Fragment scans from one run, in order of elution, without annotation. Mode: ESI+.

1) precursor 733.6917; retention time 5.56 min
>15% | 130.0634; 143.0797; 156.0751; 159.0915; 170.0585; 220.0581; 243.1091; 258.1092; 299.0887; 316.1312; 396.1465; 466.2250; 484.2111; 570.2147

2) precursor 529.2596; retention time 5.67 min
>15% | 197.0801; 198.0814; 353.2291; 354.2321
<15% | 144.1005; 153.1292; 241.1905; 271.1190; 299.1395; 335.2201; 349.1974; 355.2299; 457.2317; 529.2609

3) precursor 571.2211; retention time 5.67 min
>15% | 148.0728; 176.0691; 194.0809; 257.1274; 258.1278; 269.1280; 404.1983; 432.1953; 450.2055
<15% | 160.0418; 166.0880; 195.0854; 343.1315; 390.1801

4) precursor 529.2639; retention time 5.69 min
>15% | 197.0787; 299.1335; 353.2302; 354.2270
<15% | 133.1048; 135.0795; 144.1045; 150.0514; 163.1448; 227.1572; 237.1109; 261.1050; 287.1369; 353.3572

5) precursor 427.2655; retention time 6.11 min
>15% | 227.0985; 427.2638
<15% | 114.0639; 121.0984; 126.0545; 147.0247; 156.0852; 169.1303; 177.0569; 198.1132; 217.1205; 288.1310; 307.0675; 403.2383

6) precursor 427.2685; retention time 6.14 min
>15% | 427.2638
<15% | 141.0229; 151.1124; 152.0810; 164.0037; 165.1359; 170.1001; 185.0765; 209.1409; 212.1297; 242.0397; 299.1411; 359.0899; 403.1633

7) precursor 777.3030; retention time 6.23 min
>15% | 299.1395; 303.1376; 475.1749; 476.1748
<15% | 241.1329; 243.1124; 285.1249; 286.1284; 300.1463; 301.1198; 301.1565; 304.1366; 457.1655; 477.1760

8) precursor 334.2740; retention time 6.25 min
>15% | 91.0556; 119.0860; 145.0579; 224.2078; 242.2111; 296.0885; 334.2769
<15% | 93.0368; 98.9883; 123.0822; 179.1781; 225.0986; 226.1047; 248.1593

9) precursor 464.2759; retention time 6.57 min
>15% | 107.0822; 109.0992; 126.0209; 133.0979; 161.1289; 177.1224; 199.1431; 201.1595; 215.1728; 227.1382; 319.2360; 337.2456; 339.2622; 412.2802

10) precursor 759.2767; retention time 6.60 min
>15% | 297.1182; 583.2458; 584.2493; 759.2769
<15% | 133.0837; 298.1205; 299.1338; 473.1502; 523.2271; 585.2509; 741.2655; 742.2598

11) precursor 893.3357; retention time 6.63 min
>15% | 299.1349; 300.1356; 431.1761; 475.1650; 476.1688
<15% | 177.0511; 241.1305; 287.1330; 301.1390; 432.1764; 457.1610; 477.1746; 585.2594; 893.3224

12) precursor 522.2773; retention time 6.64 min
>15% | 148.0016; 486.2577
<15% | 144.0793; 149.9989; 177.1135; 188.1010; 299.1364; 361.2395; 465.2798; 485.2177; 487.2624; 488.2493; 502.2217; 522.2716

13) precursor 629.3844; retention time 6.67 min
>15% | 145.0986; 146.0874; 255.2073; 325.2488; 381.3125; 382.3147; 399.3228; 400.3283; 417.3332; 575.3513
<15% | 253.1928; 343.2606; 363.3017; 418.3380

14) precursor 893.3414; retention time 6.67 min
>15% | 177.0547; 299.1367; 300.1421; 431.1783; 475.1691; 476.1596
<15% | 188.1217; 269.1266; 274.8900; 369.8917; 413.1612; 468.2205; 475.2780; 893.3459

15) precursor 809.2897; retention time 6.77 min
>15% | 299.1394; 300.1425; 809.2861
<15% | 105.0736; 205.0962; 227.1154; 229.1289; 301.1135; 411.1536; 427.1526; 473.1544; 475.1620; 476.1846; 587.1766

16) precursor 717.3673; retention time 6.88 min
>15% | 216.0968; 717.3642
<15% | 159.1032; 207.1417; 221.1369; 287.1358; 299.8857; 362.2190; 439.1440; 450.2876; 455.2744; 555.3100; 580.2878; 677.2438

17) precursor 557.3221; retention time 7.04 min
>15% | 107.0865; 126.0231; 130.0503; 137.0968; 144.1006; 145.1032; 157.0468; 177.0529; 189.1570; 191.1762; 253.1999; 333.2076; 504.3073; 557.3246

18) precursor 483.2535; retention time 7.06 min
>15% | 162.1118; 163.1147; 424.1822
<15% | 103.0401; 126.0203; 131.0873; 149.1302; 161.1340; 175.1512; 201.1634; 208.0620; 294.1477; 339.2695; 464.2840

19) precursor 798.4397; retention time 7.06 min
>15% | 331.1876; 459.2064; 477.2099; 588.2762; 589.2882; 798.4438
<15% | 325.1174; 478.2125; 516.2850; 541.3488; 542.3590; 669.3582; 670.3600; 780.4225

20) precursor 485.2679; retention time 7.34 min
>15% | 162.1118; 163.1150; 426.1926
<15% | 105.0668; 132.0882; 148.0040; 148.1368; 157.1026; 173.0183; 299.1873; 316.1517; 324.1633; 340.1800; 458.7716

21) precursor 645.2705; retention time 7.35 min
>15% | 413.1768; 645.2705
<15% | 167.0351; 167.0699; 233.0997; 237.0734; 255.0823; 315.1331; 325.1298; 414.1755; 486.2513; 506.2807; 557.2161; 622.0316

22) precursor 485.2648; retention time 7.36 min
>15% | 162.1116; 426.1934
<15% | 102.0938; 137.1432; 144.1059; 151.0723; 153.0528; 238.1100; 282.1593; 282.1994; 324.1607; 325.1687; 342.1785; 390.6917

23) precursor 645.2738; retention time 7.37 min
>15% | 165.0882; 167.0679; 233.0973; 255.0845; 325.1234; 413.1760; 414.1837; 414.2862; 471.3076; 557.2217; 645.2687
<15% | 215.0909; 472.3157; 488.2675

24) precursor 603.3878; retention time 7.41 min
>15% | 165.0907; 166.0974; 253.1340
<15% | 137.1288; 141.0196; 147.9963; 215.1828; 239.1173; 254.1398; 255.1485; 347.1187; 427.2597; 427.3453; 488.2513

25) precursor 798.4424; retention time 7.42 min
>15% | 165.0896; 427.3528
<15% | 109.0994; 141.0181; 166.0930; 173.0758; 205.1171; 358.6752; 423.3644; 428.3622; 588.2780; 589.2769; 780.4423; 798.4401

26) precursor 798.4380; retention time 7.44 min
>15% | 165.0897; 427.3600
<15% | 141.0189; 166.0925; 177.0542; 205.1203; 275.2726; 343.1204; 428.3605; 588.2749; 589.2645; 597.3599; 780.4254; 798.4402

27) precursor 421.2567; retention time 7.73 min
>15% | 225.1011; 227.1163; 241.1333; 287.1378; 299.1372; 300.1401; 307.0766; 325.0834; 343.0945; 344.0952; 355.0965
<15% | 291.0848; 331.2080; 361.1036

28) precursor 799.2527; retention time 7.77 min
>15% | 137.0921; 165.0939; 197.0817; 299.1333; 337.0820; 355.0904; 357.1059; 623.2237; 624.2117; 641.2272; 642.2327; 642.3599; 643.3791; 665.2263

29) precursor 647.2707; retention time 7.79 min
>15% | 205.0962; 299.1399; 443.1859; 647.2707
<15% | 165.0913; 191.0788; 226.1099; 229.0957; 255.1145; 285.1208; 311.1461; 326.1276; 337.1733; 441.1691

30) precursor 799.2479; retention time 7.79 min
>15% | 299.1384; 337.0898; 355.0988; 623.2095; 625.2267; 641.2233; 642.2399
<15% | 165.0870; 197.0794; 325.0866; 497.1675; 502.1444; 624.2272; 643.2370

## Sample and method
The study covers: Homo sapiens, Rattus norvegicus
Acquired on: maXis
Preparation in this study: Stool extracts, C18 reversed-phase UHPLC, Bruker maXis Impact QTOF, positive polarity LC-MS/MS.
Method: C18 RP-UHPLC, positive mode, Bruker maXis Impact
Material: stool
Title: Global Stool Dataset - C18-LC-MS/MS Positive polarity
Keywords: Stool
